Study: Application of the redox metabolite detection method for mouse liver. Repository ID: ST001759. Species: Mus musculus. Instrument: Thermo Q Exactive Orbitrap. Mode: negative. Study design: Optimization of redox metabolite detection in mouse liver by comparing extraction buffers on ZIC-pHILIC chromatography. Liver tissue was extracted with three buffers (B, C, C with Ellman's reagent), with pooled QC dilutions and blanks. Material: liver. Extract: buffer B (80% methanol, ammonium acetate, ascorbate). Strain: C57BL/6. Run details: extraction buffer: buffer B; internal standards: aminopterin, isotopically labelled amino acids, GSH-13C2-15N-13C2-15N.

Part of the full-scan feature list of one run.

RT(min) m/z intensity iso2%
8.31 298.943 4.9e4 -
8.31 204.913 4.6e4 -
8.31 198.954 4.4e4 -
8.31 262.907 4.2e4 -
8.31 258.921 4.0e4 -
8.31 236.979 3.3e4 -
8.31 514.284 3.2e4 -
8.31 379.100 3.1e4 -
8.31 306.985 3.0e4 -
8.31 233.047 3.0e4 -
8.31 182.075 2.7e4 -
8.31 281.058 2.6e4 -
8.31 141.056 2.5e4 -
8.31 852.152 2.4e4 -
8.31 207.139 2.4e4 -
8.31 297.244 2.3e4 -
8.31 166.015 2.1e4 -
8.31 144.975 2.0e4 -
8.31 223.076 1.9e4 -
8.31 236.105 1.9e4 -
8.33 370.070 8.3e4 -
8.33 122.968 7.5e4 -
8.33 154.948 7.1e4 -
8.33 162.960 7.0e4 -
8.33 116.929 4.6e4 -
8.33 294.904 3.9e4 -
8.33 392.051 3.8e4 -
8.33 300.040 3.6e4 -
8.33 74.994 3.5e4 -
8.33 173.958 3.2e4 -
8.33 142.999 3.2e4 -
8.33 217.049 3.1e4 -
8.33 203.054 2.9e4 -
8.33 276.932 2.8e4 -
8.33 321.096 2.6e4 -
8.33 199.000 2.5e4 -
8.33 160.062 2.5e4 -
8.33 220.936 2.2e4 -
8.33 254.015 2.1e4 -
8.33 170.997 2.0e4 -
8.33 310.878 2.0e4 -
8.33 127.897 2.0e4 -
8.36 188.939 1.1e5 -
8.36 156.943 1.1e5 -
8.36 246.930 2.1e4 -
8.36 169.098 2.0e4 -
8.38 228.932 1.2e5 -
8.38 244.906 2.7e4 -
8.38 328.879 2.2e4 -
8.38 206.950 7.0e4 -
8.38 334.897 3.6e4 -
8.38 83.013 2.5e4 -
8.38 194.940 2.2e4 -
8.38 136.974 2.0e4 -
8.38 312.915 2.0e4 -
8.40 342.075 3.1e4 -
8.41 232.925 3.8e4 -
8.41 125.900 3.1e4 -
8.41 221.182 2.7e4 -
8.43 275.041 8.6e4 -
8.43 166.023 3.0e4 -
8.43 213.143 2.5e4 -
8.43 297.244 2.3e4 -
8.43 96.009 1.9e4 -
8.43 298.047 1.9e4 -
8.45 376.137 9.9e4 -
8.46 135.035 4.2e4 -
8.46 132.067 3.4e4 -
8.46 137.987 2.9e4 -
8.46 223.077 2.2e4 -
8.46 163.025 2.2e4 -
8.46 252.925 2.2e4 -
8.46 189.077 2.1e4 -
8.46 239.115 2.0e4 -
8.48 155.994 1.3e5 -
8.48 99.009 7.4e4 -
8.48 369.121 4.7e4 -
8.48 83.014 4.1e4 -
8.48 125.900 3.3e4 -
8.48 377.140 2.3e4 -
8.48 133.066 2.1e4 -
8.51 315.094 1.1e5 -
8.51 187.061 8.0e4 -
8.51 111.008 4.8e4 -
8.51 294.135 4.3e4 -
8.51 353.071 4.0e4 -
8.51 145.087 2.7e4 -
8.51 142.999 2.7e4 -
8.51 397.116 2.7e4 -
8.51 514.284 2.6e4 -
8.51 199.134 2.5e4 -
8.51 212.075 2.3e4 -
8.51 419.067 2.2e4 -
8.51 306.985 2.1e4 -
8.51 141.056 2.1e4 -
8.51 324.914 1.9e4 -
8.53 294.179 3.5e4 -
8.53 183.103 3.1e4 -
8.53 201.038 2.3e4 -
8.53 75.045 1.9e4 -
